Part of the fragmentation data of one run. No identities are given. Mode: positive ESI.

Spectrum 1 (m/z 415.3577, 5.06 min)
415.3630,100
151.0772,52
341.3055,40
191.1044,32
119.0843,25
302.1413,22
359.3200,18
239.2419,14
205.1312,13
88.1136,13
135.0809,11
119.0950,7
133.0641,4
102.1219,3

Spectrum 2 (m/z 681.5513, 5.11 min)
681.5510,100
622.4759,23
621.3101,19
498.4826,11
664.4473,4
509.1808,4
565.2622,3
335.1762,3
679.3654,2
279.1127,2
433.1627,2
468.4827,1
639.3358,1
59.0641,1
583.2598,1
453.1212,1
679.2311,1
664.4838,1
639.3019,1
622.5259,1
509.2099,1
498.5262,1

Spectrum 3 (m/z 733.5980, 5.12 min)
675.5436,100
733.5979,19
184.0724,18

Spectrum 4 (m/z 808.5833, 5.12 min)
808.5834,100
790.5702,18
184.0712,13
749.4956,8
790.5981,7
638.4644,7
749.5297,3
697.5303,3
634.4797,2
625.5053,2
790.5182,1

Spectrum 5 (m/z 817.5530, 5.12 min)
817.5540,100
688.3989,58
632.3326,22
744.4611,12
219.1729,11
576.2802,10
163.1127,4
800.5504,4
470.2270,3
759.5743,3
800.4979,3
713.4689,3
697.5422,2
697.5209,2
744.4998,2
526.2908,2
697.5613,1

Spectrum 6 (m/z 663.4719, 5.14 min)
663.4755,100
551.3389,6
59.0651,6
607.3813,5
495.3029,3
184.0720,2
59.0729,1
495.2762,1

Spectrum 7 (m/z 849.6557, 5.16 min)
675.5417,100
184.0729,24
790.5079,13
666.5268,8
697.5082,4
831.5721,3
776.4914,3
675.6129,2
832.5613,2
790.5486,2

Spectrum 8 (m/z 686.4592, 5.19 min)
391.2848,100
279.1599,38
149.0235,25
686.4633,10
205.0856,9
675.5471,8
645.2972,7
167.0343,6
184.0752,4
545.4660,4
408.3107,3
261.1471,3
113.1339,2

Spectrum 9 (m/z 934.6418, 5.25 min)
934.6403,100
749.4254,16
693.3636,10
527.3010,8
637.3013,7
731.4149,6
805.4910,6
471.2413,5
581.2402,5
415.1760,4
675.3492,3
861.5445,3
619.2873,2
563.2305,2
787.4721,2
917.6034,2
583.3627,1
899.6132,1
639.4335,1
874.4604,1
639.4079,1
723.5562,1
874.4295,1
843.5264,1
723.5356,1

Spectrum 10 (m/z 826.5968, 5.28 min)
808.5842,100
826.5944,79
184.0735,16

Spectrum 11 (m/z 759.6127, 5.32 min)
701.5616,100
184.0731,20

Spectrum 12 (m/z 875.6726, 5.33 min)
875.6733,100
701.5610,85
184.0733,17
816.5252,3

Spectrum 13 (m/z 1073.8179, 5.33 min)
723.5408,100
1073.8209,73
664.4663,11
540.4815,9
724.5583,6
643.3293,5
724.5411,4

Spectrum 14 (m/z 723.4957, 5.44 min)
664.4684,100
540.4745,52
184.0734,6
721.2372,5
185.0707,2

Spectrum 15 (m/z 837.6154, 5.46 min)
779.5452,100
837.6108,44
184.0719,11
630.4222,5
733.5215,5
778.5239,4
429.3672,4
778.5522,3
819.6152,3
777.4938,3
430.3689,2
430.3900,2
165.0908,2

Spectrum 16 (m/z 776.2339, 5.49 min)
776.2344,100
371.1026,32
355.0704,30
445.1214,20
429.0925,17
741.1959,16
341.0179,13
281.0500,12
503.1087,12
297.0833,5
266.9996,5
519.1429,4
223.0636,4
389.1128,3
415.0374,2
207.0338,2
184.0704,1
717.4598,1
221.0841,1
725.1731,1
593.4453,1
773.7451,1
147.0642,1
149.0446,1

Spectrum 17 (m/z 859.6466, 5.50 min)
413.2707,100
777.5240,15
469.3247,5
711.5374,5
594.4557,4
469.3681,4
800.5547,4
799.4808,4
59.0636,2

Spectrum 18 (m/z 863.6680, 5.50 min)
863.6696,100
689.5629,74
805.5607,73
184.0736,32
804.5551,7
803.5204,2
689.6213,2

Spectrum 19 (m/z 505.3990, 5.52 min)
59.0649,100
59.0589,40

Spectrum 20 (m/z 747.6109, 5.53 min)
747.6061,100
689.5612,50
184.0743,33
301.1392,4
469.3575,4
469.3153,3
301.1546,1
124.9998,1
729.5963,1

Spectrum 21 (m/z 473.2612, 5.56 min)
59.0639,100
87.0471,16

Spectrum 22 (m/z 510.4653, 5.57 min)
510.4638,100
452.4116,11
59.0622,11
469.3226,7
493.4116,6
469.3758,5
469.3465,5
492.3413,4
184.0719,3
323.2086,2
59.0707,2
131.1239,1
475.4561,1

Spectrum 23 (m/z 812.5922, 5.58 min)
754.5396,100
812.5958,45
184.0723,12
794.6027,5
752.5187,4

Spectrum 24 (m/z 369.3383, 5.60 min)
369.3360,100
267.2626,11
88.1086,10
85.0649,9
57.0713,5
109.1039,4

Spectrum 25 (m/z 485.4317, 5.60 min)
485.4258,100
59.0634,64

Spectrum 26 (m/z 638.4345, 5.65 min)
621.3124,100
638.4374,71
509.1978,19
565.2540,17
88.1125,12
335.1749,8
509.1738,7
453.1255,5
279.1080,5
223.0569,5
279.1313,3
271.2052,3
215.1409,2

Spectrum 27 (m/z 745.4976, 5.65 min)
745.5005,100
219.1760,91
728.5058,11
728.4698,10
311.3122,9
727.5366,9
184.0724,8
554.4968,5
163.1126,4

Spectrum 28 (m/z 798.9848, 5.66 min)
184.0707,100
391.2866,93
780.5551,87
149.0170,81
184.0806,27
149.0382,19

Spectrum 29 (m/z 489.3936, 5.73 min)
489.3932,100
429.3730,61
177.0907,11
131.0847,4
149.0952,4
191.1403,3
233.1585,3
345.2823,3
401.3402,2
373.3124,2
331.2983,2
165.0872,2
137.0953,2
359.2888,2
331.2624,2
205.1206,2
401.3690,2
383.3719,2
364.3552,1
235.1714,1
303.2281,1
411.3646,1
275.2108,1
347.2987,1
159.1149,1

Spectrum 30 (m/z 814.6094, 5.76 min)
756.5555,100
814.5983,34
184.0730,11
755.4647,3
631.4650,2

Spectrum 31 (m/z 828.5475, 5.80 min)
828.5528,100
769.4858,11
645.4901,11
184.0745,2
810.6018,2
623.5062,1
810.6270,1

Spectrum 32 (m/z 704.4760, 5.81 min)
184.0728,100
185.0758,45
686.5697,14
124.9999,6
702.3354,6
86.0972,2

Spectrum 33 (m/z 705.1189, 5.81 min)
184.0732,100
185.0762,19
124.9997,4
686.5683,3

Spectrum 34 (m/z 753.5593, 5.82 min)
184.0736,100
725.5591,92
753.5560,76
704.5746,76
726.5731,34
703.5688,30
704.5973,24
542.4915,20
524.3172,20
667.5089,18
703.6028,17
619.4717,14
666.4701,13
685.5569,12
726.5393,9
726.5529,9
619.4594,9
619.5156,9
744.4941,6
725.6096,6
666.5070,6
124.9983,5
744.4749,3

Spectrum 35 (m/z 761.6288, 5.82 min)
703.5765,100
761.6213,21
184.0726,19

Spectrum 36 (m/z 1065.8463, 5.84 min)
703.5760,100
725.5583,61
1065.8466,40
184.0722,9
704.5833,6
666.4830,4

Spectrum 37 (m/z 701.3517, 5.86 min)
184.0736,100
683.5945,22
264.2596,2

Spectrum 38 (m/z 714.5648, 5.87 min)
573.4891,100
703.5804,44
184.0730,25
666.4864,12
542.4848,6
337.2762,2

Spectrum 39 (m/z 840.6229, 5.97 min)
782.5725,100
840.6248,26
184.0730,11

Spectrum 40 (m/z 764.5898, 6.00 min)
623.5058,100
706.5363,23
184.0733,13
337.2743,8

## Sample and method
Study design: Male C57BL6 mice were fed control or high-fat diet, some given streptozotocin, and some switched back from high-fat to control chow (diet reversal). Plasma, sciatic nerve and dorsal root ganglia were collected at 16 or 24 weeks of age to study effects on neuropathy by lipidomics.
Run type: pooled QC
Data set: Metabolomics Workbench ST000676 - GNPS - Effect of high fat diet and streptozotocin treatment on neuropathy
